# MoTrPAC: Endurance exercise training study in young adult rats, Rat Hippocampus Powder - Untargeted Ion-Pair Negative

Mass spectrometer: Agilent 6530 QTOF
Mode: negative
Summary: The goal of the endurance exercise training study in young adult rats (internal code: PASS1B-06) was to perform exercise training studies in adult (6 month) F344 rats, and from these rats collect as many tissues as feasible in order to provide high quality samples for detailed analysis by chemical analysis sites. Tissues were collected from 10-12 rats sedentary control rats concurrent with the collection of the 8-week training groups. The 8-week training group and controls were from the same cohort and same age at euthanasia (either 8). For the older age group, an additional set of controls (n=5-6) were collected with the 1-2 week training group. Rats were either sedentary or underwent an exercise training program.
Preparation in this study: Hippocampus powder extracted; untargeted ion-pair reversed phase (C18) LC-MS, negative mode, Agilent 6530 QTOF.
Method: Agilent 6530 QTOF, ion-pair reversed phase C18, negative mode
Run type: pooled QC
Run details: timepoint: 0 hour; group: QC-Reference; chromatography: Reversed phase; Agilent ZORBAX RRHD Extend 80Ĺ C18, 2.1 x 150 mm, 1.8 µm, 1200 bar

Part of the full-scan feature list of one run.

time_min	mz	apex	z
9.24	821.070	1.1e3	-
9.24	733.115	8.4e2	-
9.26	822.182	1.1e3	-
9.28	984.997	1.1e3	-
9.31	698.120	9.9e2	-
9.33	387.026	8.3e2	-
9.33	141.017	7.9e2	-
9.36	604.069	3.1e3	1
9.36	669.032	2.0e3	1
9.36	663.013	1.4e3	-
9.36	622.068	1.4e3	-
9.36	841.965	1.2e3	-
9.36	665.992	1.0e3	-
9.38	756.985	2.2e3	-
9.38	1197.050	2.0e3	1
9.38	685.001	9.0e2	-
9.38	1133.105	7.8e2	-
9.39	650.034	3.0e3	1
9.39	704.041	2.0e3	1
9.39	726.029	1.7e3	-
9.39	922.075	1.5e3	-
9.39	791.994	1.4e3	-
9.39	705.999	1.1e3	-
9.39	727.983	1.0e3	-
9.41	707.016	2.6e3	1
9.41	953.579	1.6e3	-
9.41	814.045	1.3e3	-
9.41	883.239	1.3e3	-
9.41	942.588	1.3e3	-
9.41	1052.945	1.3e3	-
9.41	819.992	8.2e2	-
9.41	997.096	8.1e2	-
9.43	732.040	1.9e3	-
9.43	797.240	1.8e3	-
9.43	967.965	1.7e3	-
9.43	839.289	1.6e3	1
9.43	735.016	1.5e3	1
9.43	729.000	1.2e3	-
9.43	813.979	1.2e3	-
9.43	975.115	1.1e3	1
9.43	1137.920	8.5e2	-
9.43	689.360	8.3e2	-
9.43	996.058	7.9e2	-
9.44	882.989	2.4e3	1
9.44	924.264	2.2e3	1
9.48	535.036	1.4e3	-
9.53	112.986	1.1e3	-
9.56	588.075	2.8e3	-
9.56	381.010	9.8e2	-
9.56	463.012	9.3e2	-
9.56	613.148	8.8e2	-
9.61	469.029	9.3e2	-
9.63	733.386	1.1e3	-
9.64	736.360	1.1e3	-
9.64	982.017	1.0e3	-
9.64	750.003	9.7e2	-
9.66	643.042	2.6e3	1
9.66	665.025	1.8e3	-
9.66	124.984	1.4e3	-
9.66	480.984	8.5e2	-
9.66	346.055	7.8e2	-
9.68	580.047	2.4e3	-
9.68	810.050	1.6e3	-
9.73	924.360	8.0e2	1
9.74	116.929	8.1e2	-
9.76	59.014	2.8e3	-
9.76	369.276	2.5e3	-
9.78	827.045	7.9e2	-
9.81	840.036	1.2e3	-
9.83	96.961	2.2e3	-
9.83	119.036	8.3e2	-
9.84	144.992	1.0e3	-
9.86	784.067	1.9e3	1
9.86	762.084	1.0e3	-
9.89	1113.129	1.1e3	-
9.89	771.075	1.0e3	-
9.89	1091.145	8.8e2	-
9.91	523.988	9.5e2	-
9.93	853.052	3.2e3	1
9.93	572.080	2.8e3	-
9.93	897.014	2.5e3	1
9.93	532.982	2.3e3	-
9.93	448.004	2.2e3	-
9.93	617.960	1.8e3	-
9.93	918.994	1.6e3	-
9.93	702.939	1.1e3	-
9.93	612.009	7.8e2	-
9.98	821.437	8.5e2	-
9.99	115.921	8.6e2	-
10.06	662.156	1.6e3	-
10.16	231.943	1.0e3	-
10.19	505.001	9.0e2	-
10.21	116.929	8.0e2	-
10.26	387.026	1.6e3	-
10.26	469.029	1.1e3	-
10.28	143.991	1.0e3	-
10.28	463.012	1.0e3	-
10.28	141.017	8.9e2	-
10.28	326.193	8.8e2	-
10.28	1081.717	8.0e2	-
10.29	132.924	8.3e2	-
10.31	1062.014	1.7e3	-
10.33	1051.947	2.6e3	1
10.33	996.010	2.6e3	-
10.36	443.253	1.4e3	-
10.41	59.015	2.3e3	-
10.41	345.136	1.1e3	-
10.41	1051.941	1.1e3	-
10.41	653.156	9.1e2	-
10.41	381.009	7.9e2	-
10.49	212.003	9.3e2	-
10.54	1132.124	1.5e3	-
10.54	527.046	1.2e3	-
10.54	530.040	1.0e3	-
10.54	585.126	1.0e3	-
10.54	531.124	9.5e2	-
10.54	833.215	9.0e2	-
10.56	1053.168	3.3e3	1
10.56	968.189	2.8e3	1
10.56	880.240	2.6e3	1
10.56	855.000	2.3e3	1
10.56	594.119	2.2e3	-
10.56	959.264	2.1e3	-
10.56	1163.384	1.9e3	-
10.56	1138.146	1.8e3	1
10.56	962.237	1.7e3	1
10.56	676.121	1.6e3	1
10.56	820.216	1.5e3	-
10.56	939.980	1.5e3	-
10.56	871.247	1.5e3	-
10.56	735.240	1.2e3	1
10.56	817.241	1.2e3	-
10.56	965.215	1.1e3	-
10.56	962.172	9.4e2	-
10.56	452.093	8.6e2	-
10.56	449.120	8.5e2	-
10.56	1165.389	8.4e2	-
10.56	534.098	8.3e2	-
10.58	591.144	3.3e3	1
10.58	770.023	3.2e3	1
10.58	673.146	1.9e3	-
10.58	503.124	1.2e3	-
10.58	682.071	1.1e3	-
10.58	231.943	1.1e3	-
10.58	1011.175	9.2e2	-
10.58	667.130	8.4e2	-
10.58	764.006	8.4e2	-
10.58	619.073	8.1e2	-
10.59	597.093	1.5e3	1
10.59	347.148	1.3e3	-
10.59	1024.960	9.4e2	-
10.59	679.093	8.4e2	-
10.59	497.180	8.2e2	-
10.59	679.028	7.9e2	-
10.63	316.921	1.8e3	-
10.63	514.126	9.2e2	-
10.64	656.832	2.2e3	-
10.64	571.854	2.1e3	-
10.64	579.028	2.0e3	-
10.64	911.764	1.8e3	-
10.64	622.990	1.1e3	-
10.64	395.881	9.0e2	-
10.64	792.948	8.0e2	-
10.66	877.924	9.5e2	-
10.66	707.967	9.5e2	-
10.68	741.809	2.5e3	-
10.68	826.786	1.9e3	-
10.68	996.742	1.6e3	-
10.68	486.877	1.5e3	-
10.68	161.914	1.3e3	-
10.68	750.118	8.0e2	-
10.73	806.132	2.7e3	1
10.73	225.926	1.2e3	-
10.73	828.112	8.7e2	-
10.74	891.108	1.2e3	-
10.79	505.988	1.0e3	-
10.84	417.119	2.6e3	1
10.84	480.115	1.7e3	-
10.84	502.096	8.8e2	-
10.91	744.086	8.0e2	-
11.02	352.247	8.7e2	-
11.11	387.027	8.6e2	-
11.19	194.989	2.3e3	-
11.19	379.295	1.1e3	-
11.19	99.926	9.3e2	-
11.21	84.991	2.3e3	-
11.21	443.182	2.3e3	-
11.21	241.010	1.6e3	-
11.21	130.992	1.5e3	-
11.21	63.993	1.3e3	-
11.21	459.193	1.2e3	-
11.22	112.986	2.7e3	-
11.22	128.949	1.1e3	-
11.26	100.934	2.2e3	-
11.26	131.944	2.0e3	-
11.26	1124.089	8.4e2	1
11.27	377.191	2.0e3	1
11.27	1071.176	1.3e3	-
11.29	115.921	2.8e3	-
11.29	226.995	2.2e3	-
